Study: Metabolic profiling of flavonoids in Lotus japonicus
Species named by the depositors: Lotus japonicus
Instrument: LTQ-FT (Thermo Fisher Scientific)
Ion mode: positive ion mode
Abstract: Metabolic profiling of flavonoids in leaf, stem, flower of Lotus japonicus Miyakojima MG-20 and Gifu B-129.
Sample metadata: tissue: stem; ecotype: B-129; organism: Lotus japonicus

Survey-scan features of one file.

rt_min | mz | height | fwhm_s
1.66 | 609.259 | 5.3e3 | 109
1.66 | 1123.797 | 4.3e3 | 46
1.72 | 235.180 | 2.9e4 | 78
1.72 | 252.217 | 6.7e3 | 16
1.72 | 1102.633 | 4.4e3 | 27
1.72 | 270.141 | 3.7e3 | 65
1.79 | 811.395 | 8.4e3 | 82
1.85 | 224.186 | 1.0e4 | 74
1.85 | 367.569 | 3.9e3 | 31
1.92 | 272.191 | 8.4e3 | 87
2.04 | 207.159 | 5.7e3 | 109
2.24 | 270.136 | 2.3e3 | 39
2.37 | 295.267 | 7.4e3 | 74
2.37 | 1126.645 | 5.8e3 | 43
2.43 | 267.236 | 8.5e3 | 31
2.43 | 252.217 | 6.3e3 | 94
2.43 | 367.229 | 5.0e3 | 62
2.50 | 203.095 | 4.0e3 | 118
2.56 | 559.353 | 4.6e3 | 36
2.63 | 578.813 | 7.1e3 | 31
2.70 | 304.641 | 1.3e4 | 36
2.70 | 405.463 | 5.5e3 | 31
2.76 | 271.188 | 3.7e4 | 24
2.83 | 1105.709 | 5.8e3 | 28
2.89 | 561.857 | 3.4e3 | 44
2.96 | 305.142 | 6.9e3 | 36
2.96 | 573.378 | 4.3e3 | 96
3.02 | 405.208 | 1.4e4 | 105
3.02 | 551.855 | 1.0e4 | 32
3.02 | 224.186 | 8.3e3 | 39
3.22 | 270.140 | 4.2e3 | 79
3.22 | 281.170 | 2.7e3 | 40
3.29 | 367.238 | 3.2e3 | 32
3.42 | 814.988 | 1.2e4 | 72
3.42 | 818.982 | 6.1e3 | 60
3.42 | 322.295 | 4.3e3 | 59
3.42 | 559.855 | 2.9e3 | 28
3.49 | 271.188 | 3.4e4 | 64
3.49 | 374.899 | 6.0e3 | 36
3.62 | 405.459 | 1.2e4 | 40
3.62 | 817.989 | 4.6e3 | 40
3.69 | 380.032 | 2.4e4 | 40
3.69 | 1119.683 | 8.0e3 | 97
3.69 | 559.354 | 3.9e3 | 40
3.69 | 1102.629 | 3.4e3 | 81
3.82 | 252.217 | 4.4e3 | 28
3.89 | 294.264 | 2.8e4 | 64
3.89 | 235.180 | 2.2e4 | 79
3.89 | 405.459 | 1.2e4 | 57
3.89 | 224.186 | 8.9e3 | 73
3.89 | 1126.645 | 4.5e3 | 57
3.89 | 609.259 | 3.7e3 | 49
3.95 | 816.986 | 1.1e4 | 155
3.95 | 1121.733 | 5.0e3 | 69
3.95 | 367.230 | 4.8e3 | 89
3.95 | 551.846 | 4.1e3 | 52
4.02 | 405.210 | 1.3e4 | 53
4.02 | 378.031 | 1.3e4 | 33
4.02 | 250.209 | 9.6e3 | 33
4.02 | 812.991 | 8.3e3 | 32
4.02 | 613.321 | 7.9e3 | 105
4.09 | 391.285 | 8.3e3 | 85
4.09 | 812.421 | 8.2e3 | 49
4.16 | 249.204 | 1.6e4 | 29
4.16 | 304.642 | 1.1e4 | 29
4.16 | 551.344 | 5.8e3 | 136
4.23 | 271.188 | 2.6e4 | 29
4.23 | 367.238 | 3.2e3 | 49
4.29 | 266.233 | 3.6e4 | 25
4.36 | 374.565 | 8.6e3 | 33
4.36 | 224.186 | 6.0e3 | 25
4.36 | 374.898 | 5.2e3 | 69
4.43 | 380.032 | 2.2e4 | 37
4.50 | 377.042 | 1.2e4 | 41
4.50 | 270.141 | 3.8e3 | 25
4.57 | 207.159 | 5.2e3 | 25
4.57 | 405.710 | 4.5e3 | 21
4.57 | 280.922 | 4.1e3 | 33
4.64 | 266.233 | 3.1e4 | 16
4.64 | 235.181 | 1.9e4 | 17
4.64 | 559.353 | 4.4e3 | 33
4.84 | 271.188 | 2.6e4 | 24
4.84 | 333.158 | 2.6e4 | 15
4.84 | 305.141 | 5.9e3 | 57
4.90 | 296.971 | 3.0e4 | 22
4.90 | 265.015 | 2.9e4 | 19
4.96 | 1185.650 | 2.9e4 | 19
5.02 | 208.039 | 3.7e4 | 26
5.26 | 299.961 | 3.2e4 | 25
5.26 | 213.018 | 2.4e4 | 33
5.32 | 570.828 | 3.6e4 | 23
5.32 | 227.010 | 1.7e4 | 29
5.52 | 569.828 | 3.8e4 | 27
5.64 | 1124.642 | 2.2e4 | 22
5.70 | 1139.577 | 8.1e3 | 48
5.76 | 1142.661 | 3.4e4 | 26
5.83 | 557.148 | 3.2e4 | 14
5.83 | 376.038 | 2.7e4 | 19
5.96 | 249.037 | 1.6e4 | 18
6.04 | 829.394 | 1.0e4 | 22
6.14 | 236.113 | 2.6e4 | 17
6.20 | 1142.662 | 2.5e4 | 25
6.20 | 570.329 | 2.0e4 | 20
6.27 | 287.162 | 3.0e4 | 22
6.27 | 365.099 | 1.8e4 | 22
6.27 | 1102.659 | 8.9e3 | 29
6.32 | 271.566 | 1.6e4 | 22
6.38 | 712.200 | 2.6e4 | 14
6.44 | 476.161 | 2.9e4 | 21
6.44 | 533.657 | 2.5e4 | 18
6.44 | 704.699 | 1.4e4 | 18
6.44 | 525.669 | 1.4e4 | 14
6.50 | 769.193 | 2.8e4 | 21
6.50 | 322.150 | 2.8e4 | 11
6.50 | 753.216 | 1.8e4 | 18
6.50 | 797.130 | 1.5e4 | 25
6.50 | 271.188 | 1.4e4 | 21
6.50 | 235.181 | 1.3e4 | 60
6.56 | 561.831 | 1.5e4 | 40
6.56 | 263.016 | 1.4e4 | 11
6.56 | 362.097 | 1.2e4 | 14
6.56 | 821.153 | 1.1e4 | 32
6.56 | 821.169 | 8.0e3 | 26
6.56 | 551.343 | 4.9e3 | 29
6.62 | 287.162 | 2.7e4 | 18
6.62 | 266.233 | 1.7e4 | 25
6.62 | 374.565 | 6.3e3 | 33
6.68 | 1141.615 | 1.1e4 | 22
6.68 | 379.882 | 7.8e3 | 18
6.74 | 249.206 | 3.5e4 | 26
6.74 | 821.197 | 2.3e4 | 22
6.74 | 236.113 | 1.1e4 | 34
6.74 | 805.223 | 1.1e4 | 15
6.80 | 605.125 | 1.1e4 | 15
6.80 | 1147.760 | 6.3e3 | 33
6.87 | 294.264 | 1.8e4 | 52
6.87 | 405.208 | 8.3e3 | 19
6.87 | 391.284 | 3.5e3 | 15
6.93 | 1140.612 | 2.9e4 | 211
6.93 | 304.641 | 1.1e4 | 75
6.99 | 1142.660 | 2.8e4 | 204
7.11 | 287.162 | 2.4e4 | 34
7.11 | 569.819 | 1.6e4 | 180
7.11 | 562.836 | 8.5e3 | 41
7.18 | 569.827 | 3.8e4 | 208
7.18 | 271.188 | 1.9e4 | 19
7.18 | 235.180 | 1.6e4 | 19
7.18 | 1143.661 | 9.1e3 | 49
7.24 | 366.285 | 1.6e4 | 16
7.24 | 374.565 | 9.3e3 | 23
7.24 | 207.159 | 7.1e3 | 104
7.24 | 379.887 | 7.0e3 | 48
7.24 | 562.849 | 5.8e3 | 19
7.31 | 381.133 | 2.8e4 | 27
7.31 | 380.032 | 2.7e4 | 292
7.31 | 266.233 | 1.9e4 | 42
7.31 | 379.039 | 1.4e4 | 112
7.31 | 379.890 | 8.4e3 | 201
7.31 | 550.843 | 7.8e3 | 100
7.31 | 374.560 | 7.3e3 | 193
7.31 | 1126.638 | 4.9e3 | 112
7.37 | 818.983 | 1.7e4 | 28
7.37 | 550.849 | 1.6e4 | 80
7.37 | 812.991 | 1.6e4 | 20
7.37 | 304.641 | 1.5e4 | 35
7.37 | 562.334 | 1.3e4 | 104
7.37 | 1141.615 | 1.0e4 | 28
7.37 | 380.027 | 6.3e3 | 92
7.44 | 814.989 | 2.7e4 | 27
7.44 | 816.986 | 2.6e4 | 27
7.44 | 235.181 | 2.3e4 | 47
7.44 | 829.393 | 1.1e4 | 35
7.44 | 304.638 | 8.1e3 | 197
7.44 | 1118.682 | 6.9e3 | 99
7.44 | 379.886 | 6.9e3 | 149
7.44 | 559.361 | 5.1e3 | 32
7.50 | 271.188 | 2.1e4 | 24
7.50 | 1127.690 | 8.3e3 | 36
7.56 | 294.264 | 1.8e4 | 27
7.56 | 376.033 | 1.7e4 | 28
7.56 | 795.382 | 1.4e4 | 40
7.63 | 277.068 | 6.7e3 | 52
7.63 | 381.075 | 5.6e3 | 32
7.70 | 1146.755 | 3.1e4 | 116
7.70 | 1119.684 | 5.7e3 | 40
7.70 | 570.822 | 4.7e3 | 60
7.70 | 378.070 | 4.4e3 | 28
7.77 | 825.393 | 9.3e3 | 28
7.77 | 1174.787 | 6.7e3 | 24
7.77 | 573.379 | 3.5e3 | 48
7.83 | 236.113 | 9.3e3 | 24
7.97 | 304.641 | 1.2e4 | 93
7.97 | 818.413 | 3.7e3 | 36
7.97 | 280.920 | 3.6e3 | 61
8.10 | 361.053 | 1.3e4 | 41
8.17 | 340.124 | 1.6e4 | 32
8.17 | 374.558 | 8.7e3 | 179
8.17 | 360.150 | 7.4e3 | 45
8.17 | 1139.577 | 7.3e3 | 97
8.17 | 822.393 | 6.5e3 | 36
